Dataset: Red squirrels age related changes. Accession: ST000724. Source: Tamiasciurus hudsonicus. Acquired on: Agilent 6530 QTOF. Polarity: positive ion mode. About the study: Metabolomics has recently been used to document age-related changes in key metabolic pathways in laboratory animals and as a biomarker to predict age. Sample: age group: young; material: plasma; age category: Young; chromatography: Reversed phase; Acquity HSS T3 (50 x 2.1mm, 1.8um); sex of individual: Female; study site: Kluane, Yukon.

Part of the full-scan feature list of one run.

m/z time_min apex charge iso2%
184.997 7.39 2.3e3 - -
215.126 7.43 6.4e3 - -
158.004 7.46 4.2e3 - -
242.175 7.47 3.5e3 1 -
181.084 7.48 2.6e3 - -
369.131 7.55 2.4e3 1 -
329.139 7.56 1.2e4 1 -
311.129 7.56 5.9e3 1 -
182.566 7.57 3.7e3 - -
228.064 7.57 3.1e3 - -
206.082 7.58 5.8e3 - -
215.126 7.60 3.3e3 - -
134.040 7.63 2.5e3 - -
149.034 7.65 2.6e3 - -
184.997 7.71 2.3e3 - -
377.147 7.75 7.6e3 1 -
185.001 7.75 2.5e3 - -
181.085 7.79 2.4e3 - -
210.110 7.87 3.2e3 - -
170.117 7.88 2.9e3 - -
208.098 7.88 9.2e3 1 -
230.080 7.88 7.0e3 1 -
239.092 7.88 2.7e3 - -
187.097 7.91 1.4e4 - -
205.107 7.91 3.0e3 - -
239.091 8.05 2.9e3 - -
388.255 8.07 8.1e3 1 -
371.228 8.07 5.6e3 1 -
128.107 8.08 4.0e3 - -
414.103 8.10 3.1e3 - -
269.092 8.11 4.9e3 - -
247.108 8.12 1.0e4 1 6
184.997 8.12 2.5e3 - -
194.118 8.13 3.0e3 - -
253.099 8.31 4.8e3 1 -
251.104 8.31 3.9e3 - -
275.079 8.31 2.4e3 - -
185.114 8.38 2.5e3 1 -
157.086 8.46 1.1e4 1 -
175.096 8.46 3.6e3 - -
126.978 8.47 4.9e3 - -
176.071 8.59 7.1e3 - -
177.069 8.60 2.6e3 1 -
429.089 8.63 3.5e3 - -
234.079 8.64 9.5e3 - -
386.637 8.65 7.9e3 2 -
301.145 8.66 6.9e3 - -
347.151 8.66 6.4e3 1 -
885.332 8.66 6.0e3 2 -
221.133 8.66 5.2e3 1 -
720.252 8.66 2.5e3 2 -
361.166 8.66 2.4e3 1 -
299.165 8.67 1.1e4 1 -
271.082 8.67 8.9e3 1 -
385.105 8.67 7.8e3 1 -
297.149 8.67 7.4e3 1 -
237.127 8.67 5.5e3 1 -
737.254 8.67 5.1e3 1 31
747.210 8.67 4.8e3 1 28
213.566 8.67 3.7e3 2 -
473.115 8.67 2.9e3 - -
483.121 8.67 2.8e3 1 61
255.127 8.67 2.8e3 - -
366.625 8.68 8.1e3 2 -
447.076 8.68 3.5e3 - -
675.279 8.68 3.2e3 1 -
741.245 8.68 3.0e3 - -
234.581 8.68 2.9e3 2 -
203.079 8.69 6.0e3 2 -
742.243 8.69 2.4e3 2 -
183.068 8.70 5.2e3 2 -
431.103 8.70 4.9e3 - -
427.091 8.71 9.3e3 1 -
212.087 8.71 4.8e3 2 -
773.231 8.71 4.6e3 - -
211.096 8.73 4.2e3 - -
269.139 8.74 5.2e3 - -
225.111 8.74 3.2e3 - -
228.064 8.77 2.8e3 - -
184.995 8.80 2.5e3 - -
432.282 8.87 8.5e3 1 -
415.255 8.87 5.5e3 - -
241.105 8.91 3.5e3 - -
143.107 9.07 3.1e3 - -
719.304 9.08 1.1e4 1 12
235.088 9.08 6.9e3 2 -
183.100 9.08 4.9e3 - -
349.165 9.08 4.1e3 1 -
205.568 9.08 3.6e3 - -
345.171 9.08 2.9e3 1 -
433.119 9.08 2.9e3 1 -
241.158 9.09 8.6e3 1 -
125.096 9.09 2.8e3 - -
183.573 9.09 2.7e3 - -
204.088 9.09 2.3e3 1 -
184.997 9.16 2.4e3 - -
192.066 9.18 2.6e3 - -
184.995 9.36 2.6e3 - -
193.084 9.39 2.3e3 - -
184.995 9.55 3.0e3 - -
476.307 9.59 6.8e3 1 -
459.281 9.59 5.1e3 1 -
181.083 9.61 2.8e3 - -
237.111 9.62 3.2e3 1 -
211.096 9.65 2.6e3 - -
142.966 9.69 3.7e3 - -
251.128 9.72 4.5e3 - -
291.121 9.73 4.6e3 1 -
195.101 9.94 3.1e3 1 -
219.139 9.96 2.7e3 - -
277.142 9.96 2.5e3 - -
199.129 10.08 7.4e3 - -
265.144 10.19 3.1e3 - -
525.289 10.22 1.3e4 1 5
503.307 10.22 4.9e3 1 -
520.334 10.23 5.3e3 1 -
163.133 10.24 1.3e4 1 -
107.070 10.25 4.2e3 - -
143.071 10.28 6.2e3 - -
175.097 10.29 5.9e3 - -
220.137 10.30 4.6e3 - -
207.159 10.39 5.7e3 - -
131.107 10.39 2.7e3 - -
194.118 10.39 2.4e3 - -
134.039 10.40 2.3e3 - -
184.996 10.48 2.9e3 - -
143.960 10.49 3.6e3 - -
279.124 10.52 3.0e3 - -
207.158 10.54 4.4e3 - -
285.132 10.57 2.9e3 - -
190.087 10.62 1.1e4 - -
130.065 10.62 3.1e3 - -
212.069 10.62 2.3e3 - -
227.126 10.65 3.0e3 1 -
260.024 10.69 2.5e3 - -
569.314 10.80 8.2e3 1 -
564.359 10.80 4.2e3 1 -
547.334 10.80 3.7e3 - -
233.080 10.81 5.5e3 - -
296.153 10.81 2.8e3 2 -
179.105 10.83 1.0e4 1 -
83.050 10.83 4.4e3 - -
285.095 10.84 1.3e4 1 -
171.149 10.84 3.3e3 - -
263.113 10.84 2.9e3 - -
184.993 10.85 3.5e3 - -
337.126 10.88 6.3e3 - -
315.144 10.88 5.8e3 1 -
247.095 10.89 5.0e3 1 -
97.102 10.95 3.5e3 - -
189.113 10.96 1.1e4 1 -
125.096 10.96 9.0e3 - -
206.139 10.96 7.0e3 - -
134.547 10.96 6.4e3 - -
268.086 10.96 3.7e3 - -
415.165 10.96 3.0e3 1 -
125.542 10.96 2.4e3 - -
185.117 10.97 1.3e4 1 -
233.078 10.97 3.1e3 - -
203.128 10.97 2.6e3 - -
283.052 10.97 2.6e3 - -
153.091 10.97 2.3e3 - -
227.062 10.98 5.3e3 - -
284.059 10.98 4.3e3 - -
126.090 10.98 2.7e3 - -
246.021 11.04 2.6e3 - -
218.139 11.14 4.1e3 - -
224.103 11.14 3.5e3 - -
201.112 11.15 8.3e3 1 -
169.121 11.24 2.3e3 1 -
237.112 11.24 3.6e3 - -
184.993 11.24 3.5e3 - -
209.094 11.25 1.3e4 - -
305.137 11.25 5.1e3 - -
265.144 11.25 3.7e3 1 -
227.126 11.26 7.1e3 - -
151.052 11.26 4.6e3 1 19
155.107 11.29 3.2e3 - -
195.099 11.29 5.3e3 - -
163.039 11.32 1.1e4 1 -
613.344 11.32 3.7e3 1 14
307.176 11.32 2.4e3 2 -
608.385 11.32 2.4e3 1 -
318.166 11.33 3.4e3 2 -
379.212 11.35 2.4e3 - -
385.149 11.36 2.8e3 1 -
126.087 11.45 2.5e3 - -
139.965 11.47 2.4e3 - -
229.141 11.52 5.5e3 - -
184.992 11.58 3.6e3 - -
157.121 11.59 3.5e3 - -
197.115 11.60 4.7e3 - -
139.111 11.60 3.3e3 1 -
184.994 11.60 3.6e3 - -
222.110 11.64 2.3e3 - -
429.174 11.65 7.1e3 1 -
200.127 11.65 3.3e3 - -
231.169 11.67 2.3e3 - -
374.255 11.69 2.7e3 - -
223.096 11.69 2.3e3 - -
